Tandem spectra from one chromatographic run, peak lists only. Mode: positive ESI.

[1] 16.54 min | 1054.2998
149.0449 24
221.0845 41
222.0851 9
225.0430 25
239.0951 31
240.0958 7
281.0512 32
282.0518 9
285.0097 12
295.1033 7
299.0619 57
300.0624 20
341.0182 20
342.0186 9
355.0701 100
356.0707 48
359.0286 35
360.0291 16
415.0369 22
416.0374 13
429.0887 18
430.0892 12

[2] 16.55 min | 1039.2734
135.1499 64
136.8573 65
219.2271 72
239.0941 78
246.1331 75
278.8401 75
345.0105 100
451.1508 96
481.9602 78
560.6666 92
791.6447 93

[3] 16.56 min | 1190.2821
400.8871 23
402.9581 18
415.0601 19
430.0920 24
819.1150 15
891.9120 13
893.9960 37
906.0970 27
907.1460 16
908.0870 60
980.0930 16
981.0231 36
982.0701 100
995.1130 17
996.2140 14
1068.0310 18
1069.0281 14
1069.3461 13
1070.1250 81
1084.2520 15
1158.2020 77
1158.5900 13

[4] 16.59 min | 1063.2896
119.0301 39
152.0527 40
152.8147 42
162.9806 42
241.0924 48
299.0611 62
300.0617 49
303.0564 66
355.0691 100
357.0688 52
360.0667 64
381.2106 49
511.8048 48
563.1586 50
687.0476 54
707.9716 59
866.6245 63
887.5261 53
1037.1410 56

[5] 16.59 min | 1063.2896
324.7350 19
329.9170 18
330.9950 34
348.1130 21
354.8940 30
357.0400 56
358.0580 84
359.1230 88
359.9750 21
361.0870 25
421.3030 20
431.1350 74
432.0011 38
433.0270 100
434.9450 28
446.2101 34
723.9640 18
827.7820 20
838.8830 22
858.6180 21
984.3360 30
998.1520 21

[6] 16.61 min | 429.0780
73.0490 62
147.0670 20
148.9070 41
225.1641 10
325.0110 34
341.0790 100
358.8910 8
359.1950 3

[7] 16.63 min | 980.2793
149.0448 12
167.0554 20
221.0844 19
225.0429 26
227.0224 3
239.0949 48
281.0515 14
285.0099 10
295.1030 7
299.0618 100
313.1130 2
341.0180 9
344.9765 10
355.0699 74
359.0286 80
369.1218 3
373.0803 4
415.0367 31
418.9955 6
429.0886 38
475.0041 4
503.1073 8

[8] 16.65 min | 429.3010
72.9761 94
74.0250 8
91.1201 6
147.0690 28
148.1010 4
149.0141 49
150.0551 7
206.9910 6
208.0480 1
209.0480 2
225.0900 8
226.0121 2
325.0060 33
326.0140 12
341.0610 100
342.0121 27
343.0300 1
358.9920 24
359.9861 7

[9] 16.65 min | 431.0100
73.0250 100
74.0321 21
74.9910 12
91.0430 6
147.0750 26
148.0220 9
149.0480 46
150.0260 17
150.9940 11
207.0740 5
208.1121 5
226.0200 4
227.0220 4
325.0170 7
325.9850 23
326.9710 22
340.9991 28
342.0790 73
342.9791 66
358.9890 7
360.0420 18
360.9820 18

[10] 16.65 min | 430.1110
72.9710 100
73.9731 8
75.0300 1
91.0500 7
147.0690 30
147.9720 5
149.0430 48
150.0110 6
151.1130 1
206.9680 4
209.0531 2
225.0390 7
225.9980 2
324.9880 27
325.9550 12
326.9030 3
341.0050 81
342.0220 38
342.9680 7
359.0210 22
359.9800 12
361.0530 1

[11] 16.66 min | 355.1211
72.9990 100
92.1021 4
265.0710 5
266.9380 35
268.1530 10
268.9320 17
285.0651 10
285.9920 16

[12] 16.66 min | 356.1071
73.0540 100
74.0420 7
90.9640 20
266.7000 4
267.0060 45
267.9180 9
268.9030 18
285.0230 26
286.3230 8

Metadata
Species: Komagataella phaffii
Acquired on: Orbitrap ID-X
This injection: material: yeast cells; method: reverse phase, positive mode, MSn (MS3) on Orbitrap ID-X
Title: Komagataella phaffii lipids RP IDX
Keywords: yeast, RP, lipids
